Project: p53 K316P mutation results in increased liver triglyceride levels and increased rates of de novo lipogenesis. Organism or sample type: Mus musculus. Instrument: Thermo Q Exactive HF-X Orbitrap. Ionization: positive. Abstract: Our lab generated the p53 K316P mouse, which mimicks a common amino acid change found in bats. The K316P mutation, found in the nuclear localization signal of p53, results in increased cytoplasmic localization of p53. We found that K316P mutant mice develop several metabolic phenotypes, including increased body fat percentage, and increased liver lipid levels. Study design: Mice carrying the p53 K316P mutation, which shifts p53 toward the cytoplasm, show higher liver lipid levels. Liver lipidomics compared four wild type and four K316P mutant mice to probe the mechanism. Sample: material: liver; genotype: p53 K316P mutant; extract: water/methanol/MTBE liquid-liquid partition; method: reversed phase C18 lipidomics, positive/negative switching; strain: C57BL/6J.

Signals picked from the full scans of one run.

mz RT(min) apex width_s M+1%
355.2842 8.66 1.3e6 11 -
815.5366 8.66 1.0e6 7 -
242.2843 8.68 2.6e7 391 -
850.5942 8.68 2.4e6 10 -
588.4959 8.68 1.3e6 6 -
521.3813 8.68 1.0e6 6 -
1083.7899 8.70 2.6e7 5 69
618.5120 8.70 1.4e7 7 39
632.5279 8.70 1.3e7 7 39
602.5114 8.70 1.3e7 8 42
1061.8077 8.70 1.0e7 5 68
345.2089 8.70 5.3e6 7 15
575.4450 8.70 4.9e6 5 22
534.4064 8.70 4.2e6 5 -
795.5153 8.70 3.6e6 5 -
556.3894 8.70 2.0e6 5 -
562.5190 8.73 9.9e6 8 -
339.2892 8.73 7.7e6 10 28
573.4871 8.73 2.8e6 7 -
678.5069 8.73 2.6e6 7 -
564.5259 8.73 1.3e6 5 -
1634.1164 8.75 2.3e7 12 93
569.3849 8.75 1.6e7 7 40
337.2733 8.75 8.3e6 8 29
585.3578 8.75 7.3e6 7 37
879.7421 8.75 2.7e6 26 -
1625.0808 8.75 2.5e6 7 91
343.2951 8.75 1.3e6 21 -
580.5309 8.75 1.2e6 7 -
415.2109 8.75 9.3e5 10 -
812.5219 8.77 2.9e7 8 58
564.4290 8.77 1.8e7 8 35
1682.1157 8.77 1.3e7 8 115
624.5074 8.77 1.2e7 7 -
671.5035 8.77 1.2e7 8 42
675.5429 8.77 1.1e7 8 41
736.4921 8.77 8.5e6 7 47
793.4775 8.77 8.4e6 9 45
547.4018 8.77 6.9e6 7 35
1642.0855 8.77 5.1e6 5 -
